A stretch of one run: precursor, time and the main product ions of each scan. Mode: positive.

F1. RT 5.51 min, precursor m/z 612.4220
strong (>30%): 84.9970 157.0635 185.0611 312.1697
medium (5-30%): 100.0828 103.0103 156.1155 186.0649 284.1722 313.1727 609.2980
weak (<5%): 210.1309

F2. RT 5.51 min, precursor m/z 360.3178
strong (>30%): 105.0414
medium (5-30%): 106.0449 122.0694 256.2490 360.3172
weak (<5%): 103.0249

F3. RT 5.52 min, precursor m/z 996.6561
strong (>30%): 419.2824 532.3701 533.3732 548.3652 650.3986 950.6521
medium (5-30%): 178.0998 210.1305 220.1495 250.1261 363.2161 377.2315 420.2859 441.2553 476.3060 477.3094 549.3688 562.3458 651.4039 652.4098 951.6548 996.6526

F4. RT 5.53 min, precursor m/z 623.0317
strong (>30%): 477.9857 540.0041 623.0314
medium (5-30%): 289.9309 331.9439 351.9508 393.9634 413.9703 415.9661 455.9827 457.9791 475.9896 541.0054 558.0152
weak (<5%): 269.9231 287.9349 290.9151 329.9489 373.9560 395.9599

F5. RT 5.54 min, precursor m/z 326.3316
strong (>30%): 256.2490 326.3314
medium (5-30%): 257.2523
weak (<5%): 88.0452 102.0619

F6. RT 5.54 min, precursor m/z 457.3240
strong (>30%): 457.3227
medium (5-30%): 330.2432
weak (<5%): 133.0741 164.0933 175.1300 205.1423 221.1357 285.2064 301.2014 331.2451 372.2623 396.0907 398.0931 426.0804 455.1344

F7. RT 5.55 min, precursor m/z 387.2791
strong (>30%): 105.0413 387.2782
medium (5-30%): 122.0702 326.3276
weak (<5%): 106.0447 148.0519

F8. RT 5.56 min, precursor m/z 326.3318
strong (>30%): 256.2494 326.3315
medium (5-30%): 257.2527
weak (<5%): 88.0450 102.0623 158.1318

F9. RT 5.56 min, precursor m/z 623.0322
strong (>30%): 477.9855 540.0034 623.0316
medium (5-30%): 289.9315 331.9446 351.9501 393.9635 413.9711 415.9671 455.9819 457.9799 475.9902 541.0052 558.0149
weak (<5%): 395.9584 559.0200

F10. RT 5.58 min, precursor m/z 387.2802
strong (>30%): 105.0412 387.2801
medium (5-30%): 106.0453 122.0694 326.3325
weak (<5%): 103.0258 149.0007

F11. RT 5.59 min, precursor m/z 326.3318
strong (>30%): 256.2492 326.3315
medium (5-30%): 257.2525
weak (<5%): 88.0446 102.0616 158.1314

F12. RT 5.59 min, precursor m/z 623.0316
strong (>30%): 477.9851 540.0037 623.0311
medium (5-30%): 331.9433 351.9506 393.9634 413.9703 415.9665 455.9827 475.9904 541.0062 558.0152
weak (<5%): 289.9300 290.9147 373.9547 457.9798

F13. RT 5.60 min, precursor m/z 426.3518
strong (>30%): 366.3284 394.3248
medium (5-30%): 162.0898 367.3311 395.3273
weak (<5%): 368.3357

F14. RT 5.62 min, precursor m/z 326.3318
strong (>30%): 256.2492 326.3314
medium (5-30%): 257.2530
weak (<5%): 88.0445 102.0617 158.1314

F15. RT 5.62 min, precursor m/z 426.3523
strong (>30%): 366.3284 394.3246
medium (5-30%): 102.0625 162.0909 367.3322 395.3278

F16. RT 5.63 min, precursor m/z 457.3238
strong (>30%): 457.3235
medium (5-30%): 285.2105 330.2417 455.3033
weak (<5%): 100.0849 105.0414 133.0763 164.9037 165.1046 194.1427 210.1293 231.1198 249.1688 331.2442

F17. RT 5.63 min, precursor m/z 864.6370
strong (>30%): 337.2283 564.3889 565.3915
medium (5-30%): 100.0833 155.0477 156.1149 183.0461 210.1310 291.2194 301.2068 319.2150 338.2313 437.2884 566.3929
weak (<5%): 211.1334 237.2057

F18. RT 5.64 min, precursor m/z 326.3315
strong (>30%): 256.2492 326.3316
medium (5-30%): 257.2529
weak (<5%): 88.0451 102.0617 158.1316

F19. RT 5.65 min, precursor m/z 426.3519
strong (>30%): 366.3280 394.3238
medium (5-30%): 162.0900 367.3317 395.3284
weak (<5%): 102.0625 352.3121 426.3513

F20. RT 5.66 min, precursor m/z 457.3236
strong (>30%): 457.3238
medium (5-30%): 285.2056 330.2418
weak (<5%): 156.1176 249.1654 301.2015 331.2487 455.3254

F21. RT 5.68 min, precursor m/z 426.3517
strong (>30%): 366.3283 394.3244
medium (5-30%): 162.0899 367.3312 395.3275
weak (<5%): 102.0623 426.3525

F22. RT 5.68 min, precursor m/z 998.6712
strong (>30%): 312.1695 419.2815 532.3692 650.3988
medium (5-30%): 178.1008 210.1318 220.1508 250.1275 333.2418 363.2179 420.2856 476.3055 533.3729 548.3646 549.3691 562.3416 576.3604 651.4014 652.4147 952.6660 953.6679 998.6709

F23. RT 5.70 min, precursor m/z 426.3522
strong (>30%): 366.3288 394.3231
medium (5-30%): 162.0906 165.0692 367.3324 395.3279
weak (<5%): 144.0779 352.3121

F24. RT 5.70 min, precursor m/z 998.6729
strong (>30%): 312.1696 419.2821 532.3702 533.3722 548.3653 650.3987
medium (5-30%): 210.1311 220.1503 250.1279 363.2203 377.2339 420.2845 476.3034 477.3084 549.3687 562.3452 576.3643 651.4053 652.4083 952.6651 953.6663 998.6806

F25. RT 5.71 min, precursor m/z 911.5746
strong (>30%): 911.5751
medium (5-30%): 210.1305
weak (<5%): 100.0824 156.1145 211.1342 228.1425 237.2080 238.2073 262.1267 301.2365 311.2492 362.1902 489.2889 513.2973 514.3058 563.4069 612.3890 616.3926 617.4015 658.4991 908.6089 909.6002

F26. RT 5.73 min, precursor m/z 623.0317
strong (>30%): 540.0035 621.3072 623.0316
medium (5-30%): 331.9433 351.9507 393.9636 413.9704 415.9662 455.9826 475.9889 477.9852 541.0036 558.0157 561.2853 562.2867
weak (<5%): 289.9307 457.9784

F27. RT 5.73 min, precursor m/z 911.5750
strong (>30%): 911.5740
medium (5-30%): 210.1315
weak (<5%): 100.0821 155.0479 156.1146 211.1342 237.2052 262.1274 362.1836 489.2869 513.2997 514.3035 563.4025 612.3905 614.4056 616.3950 617.4008 658.5049 908.5989

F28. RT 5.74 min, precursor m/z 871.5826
strong (>30%): 127.0125 173.0230 237.2051 311.2472 339.2434
medium (5-30%): 81.0017 96.9986 99.0146 109.0004 135.0910 145.0268 149.1103 156.1156 210.1308 219.1929 271.0677 312.2487 329.2578 340.2452 345.2287 381.2563 433.3229

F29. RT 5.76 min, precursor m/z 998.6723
strong (>30%): 419.2826 532.3699 650.3974 952.6674
medium (5-30%): 210.1309 220.1503 250.1274 312.1692 333.2412 377.2327 420.2846 443.2740 476.3040 477.3078 533.3715 548.3655 549.3662 562.3455 651.4041 652.4123 953.6682 998.6679

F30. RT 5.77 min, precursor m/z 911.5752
strong (>30%): 911.5751
medium (5-30%): 210.1301
weak (<5%): 100.0826 156.1157 211.1337 262.1275 312.1693 362.1817 363.1893 433.3177 479.2731 489.2873 490.3018 513.2979 615.4141 616.3927 617.3935 658.5009 785.6077 908.6064 909.5651 909.6333

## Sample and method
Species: Moorena bouillonii
Mass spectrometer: impact HD
Shrimp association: shrimp
Latitude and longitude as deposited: 5.90 N, 162.12 W
Extract: dichloromethane-methanol (2:1)
Setting: Palmyra Atoll
Material: cyanobacterial biomass
Dataset: Moorena bouillonii extracts
Keywords: Cyanobacterium, Moorena bouillonii
